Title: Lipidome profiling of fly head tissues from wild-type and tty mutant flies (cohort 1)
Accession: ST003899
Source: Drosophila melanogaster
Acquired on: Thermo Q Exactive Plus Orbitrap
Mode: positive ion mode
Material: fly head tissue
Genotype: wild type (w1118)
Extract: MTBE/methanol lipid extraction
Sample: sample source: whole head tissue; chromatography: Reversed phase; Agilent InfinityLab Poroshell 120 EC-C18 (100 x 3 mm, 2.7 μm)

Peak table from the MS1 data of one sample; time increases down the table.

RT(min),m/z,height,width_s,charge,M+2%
14.29,537.488,1.1e5,6,-,-
14.29,652.551,1.0e5,9,1,-
14.29,587.508,8.0e4,7,-,-
14.29,858.714,7.2e4,7,-,-
14.29,626.572,6.4e4,7,-,-
14.29,497.456,5.6e4,7,-,-
14.30,698.594,2.7e5,16,-,-
14.30,575.560,2.2e5,8,-,-
14.30,337.274,1.9e5,13,-,-
14.30,344.157,1.6e5,13,-,-
14.30,616.500,1.4e5,12,-,-
14.30,590.532,9.6e4,3,-,-
14.31,820.699,1.1e5,12,-,-
14.31,667.691,9.0e4,8,-,-
14.31,692.524,8.4e4,13,1,-
14.31,721.594,7.6e4,13,-,-
14.31,493.408,7.3e4,6,-,-
14.31,603.499,6.5e4,9,-,-
14.32,755.576,4.8e5,13,-,-
14.32,778.572,3.9e5,12,1,-
14.32,575.504,3.8e5,10,-,-
14.32,746.624,3.1e5,11,-,-
14.32,593.514,1.9e5,9,-,-
14.32,591.552,1.3e5,5,-,-
14.32,562.556,1.2e5,12,-,-
14.32,829.654,9.7e4,13,-,-
14.32,337.105,9.0e4,43,-,-
14.32,361.184,8.3e4,16,-,-
14.32,680.619,7.3e4,13,-,-
14.32,588.557,6.2e4,3,-,-
14.32,611.628,5.0e4,5,-,-
14.33,444.478,2.2e5,9,1,-
14.33,991.793,1.1e5,10,-,-
14.33,629.476,6.8e4,9,-,-
14.34,388.342,2.3e5,53,-,-
14.34,592.575,1.6e5,10,-,-
14.34,570.547,1.5e5,12,-,-
14.34,781.639,6.3e4,13,-,-
14.34,574.556,4.5e5,10,-,-
14.34,615.496,3.1e5,9,-,-
14.34,833.712,2.7e5,12,-,-
14.34,633.616,8.9e4,11,-,-
14.34,590.544,8.5e4,4,-,-
14.34,615.553,5.7e4,5,-,-
14.34,665.592,5.5e4,7,-,-
14.34,367.393,5.2e4,6,-,-
14.35,745.622,5.6e5,12,-,-
14.35,757.559,2.0e5,10,-,-
14.35,828.650,1.7e5,9,-,-
14.35,604.579,1.4e5,10,-,-
14.35,776.643,1.1e5,13,-,-
14.35,729.608,8.8e4,13,-,-
14.35,581.514,7.4e4,6,-,-
14.35,807.654,7.1e4,8,-,-
14.35,613.596,6.5e4,5,-,-
14.35,715.591,5.5e4,7,-,-
14.36,819.695,2.4e5,9,-,-
14.36,780.635,1.4e5,13,-,-
14.36,720.591,1.4e5,13,-,-
14.36,990.789,1.3e5,10,-,-
14.36,563.504,1.1e5,11,-,-
14.36,582.583,8.5e4,7,-,-
14.36,346.333,8.4e4,10,-,-
14.36,389.346,8.3e4,12,-,-
14.36,631.414,8.1e4,8,-,-
14.36,399.178,7.1e4,4,-,-
14.36,956.769,6.6e4,4,-,-
14.36,550.218,6.6e4,7,-,-
14.36,976.724,5.6e4,9,-,-
14.37,798.601,1.9e5,8,1,-
14.37,834.714,1.5e5,11,-,-
14.37,770.606,9.0e4,10,-,-
14.37,610.625,8.0e4,10,-,-
14.37,653.675,7.8e4,8,-,-
14.37,393.298,6.6e4,17,-,-
14.37,376.342,6.4e4,8,-,-
14.37,331.002,6.2e4,6,-,-
14.37,678.567,5.1e4,5,-,-
14.38,650.536,5.2e5,10,1,-
14.38,749.590,4.1e5,12,1,-
14.38,742.620,1.3e5,24,-,-
14.38,436.342,1.0e5,40,-,-
14.38,858.667,5.5e4,5,-,-
14.38,450.277,5.4e4,5,-,-
14.38,818.591,4.9e4,5,-,-
14.39,591.572,3.7e5,12,-,-
14.39,800.653,2.1e5,10,-,-
14.39,664.588,1.5e5,10,-,-
14.39,630.410,1.3e5,12,-,-
14.39,714.589,9.9e4,6,-,-
14.39,392.264,8.5e4,41,-,-
14.39,691.564,7.0e4,7,-,-
14.39,444.405,5.5e4,6,-,-
14.39,815.664,5.3e4,6,-,-
14.39,393.315,5.2e4,5,-,-
14.40,641.512,1.2e5,9,-,-
14.40,619.530,7.4e4,10,-,-
14.40,618.571,6.2e4,4,-,-
14.40,652.588,5.1e4,3,-,-
14.40,612.521,2.3e5,8,-,-
14.40,533.530,6.1e4,5,-,-
14.41,729.645,1.2e5,12,-,-
14.41,739.628,6.8e4,18,-,-
14.41,604.539,5.5e4,5,-,-
14.42,966.789,2.1e5,12,-,-
14.42,637.624,1.2e5,10,1,-
14.42,801.656,1.2e5,15,-,-
14.42,768.635,1.1e5,11,-,-
14.42,331.284,7.9e4,62,-,-
14.42,743.623,7.5e4,18,-,-
14.43,748.586,5.5e5,11,-,-
14.43,383.204,5.0e5,46,1,-
14.43,796.583,2.6e5,12,1,-
14.43,591.557,1.1e5,8,-,-
14.43,613.524,1.1e5,11,-,-
14.43,588.547,9.5e4,12,-,-
14.43,667.672,7.5e4,3,-,-
14.43,602.525,7.1e4,12,-,-
14.43,407.425,7.1e4,10,-,-
14.43,479.393,6.1e4,4,-,-
14.43,479.483,6.0e4,11,-,-
14.43,603.497,5.2e4,5,-,-
14.44,859.727,1.9e5,11,1,-
14.44,681.687,1.6e5,11,1,-
14.44,542.588,1.3e5,10,-,-
14.44,616.564,1.2e5,10,-,-
14.44,633.582,6.8e4,5,-,-
14.44,860.272,6.8e4,8,1,-
14.44,678.640,5.4e4,6,-,-
14.45,967.792,1.2e5,11,-,-
14.45,719.596,1.2e5,15,-,-
14.45,365.136,1.0e5,52,-,-
14.45,784.666,8.9e4,13,-,-
14.45,569.514,7.0e4,7,-,-
14.45,352.306,5.3e4,3,-,-
14.46,617.587,1.5e5,11,-,-
14.46,416.374,1.3e5,38,-,-
14.46,845.711,1.3e5,12,-,-
14.46,695.703,1.2e5,10,-,-
14.46,552.507,1.1e5,13,-,-
14.46,837.236,1.1e5,12,-,-
14.46,493.498,1.1e5,17,-,-
14.46,957.580,9.6e4,9,-,-
14.46,956.577,9.2e4,9,-,-
14.46,356.280,8.4e4,47,-,-
14.46,676.551,6.7e4,6,-,-
14.46,528.572,6.3e4,7,-,-
14.46,449.912,6.2e4,17,-,-
14.46,550.218,5.7e4,6,-,-
14.46,400.254,5.4e4,4,-,-
14.47,773.274,4.1e5,9,1,-
14.47,700.609,3.7e5,11,1,16
14.47,866.745,2.0e5,9,1,-
14.47,638.536,1.8e5,11,1,-
14.47,930.753,1.5e5,9,1,-
14.47,806.651,1.2e5,16,-,-
14.47,435.456,1.0e5,16,-,-
14.47,403.233,9.1e4,51,-,-
14.47,610.577,8.2e4,5,-,-
14.47,786.528,7.7e4,17,-,-
14.47,379.336,7.5e4,9,-,-
14.47,794.651,7.1e4,15,-,-
14.47,628.552,6.7e4,5,-,-
14.47,366.264,6.6e4,6,-,-
14.47,459.424,5.7e4,11,-,-
14.47,684.614,5.3e4,4,-,-
14.47,591.497,4.9e4,7,-,-
14.47,556.603,3.1e5,11,1,-
14.47,728.642,3.0e5,10,-,-
14.47,625.560,2.6e5,16,-,-
14.47,747.638,2.6e5,11,1,-
14.47,992.805,2.2e5,10,1,-
14.47,712.610,9.9e4,26,1,-
14.47,670.562,8.2e4,10,-,-
14.47,633.486,5.2e4,4,-,-
14.48,551.504,2.7e5,10,-,-
14.48,747.609,2.3e5,8,-,-
14.48,820.665,9.3e4,24,-,-
14.48,447.915,8.2e4,19,-,-
14.48,707.598,5.1e4,6,-,-
14.49,514.484,6.8e4,18,-,-
14.49,435.315,6.5e4,10,-,-
14.49,1008.799,5.1e4,5,-,-
14.50,617.512,5.5e5,10,1,11
14.50,601.524,2.6e5,11,-,-
14.50,464.374,1.1e5,31,-,-
14.50,425.342,6.6e4,10,-,-
14.50,556.567,5.9e4,8,-,-
14.51,579.526,8.3e4,6,-,-
14.51,846.714,6.9e4,12,-,-
14.51,648.629,6.1e4,5,-,-
14.52,772.274,5.3e5,11,-,-
14.52,406.280,5.2e5,54,-,-
14.52,595.530,3.6e5,10,-,-
14.52,842.664,2.7e5,13,1,-
14.52,631.491,1.8e5,9,1,-
14.52,388.212,1.4e5,40,-,-
14.52,448.350,1.2e5,52,-,-
14.52,956.769,1.0e5,13,1,-
14.52,433.331,5.4e4,11,-,-
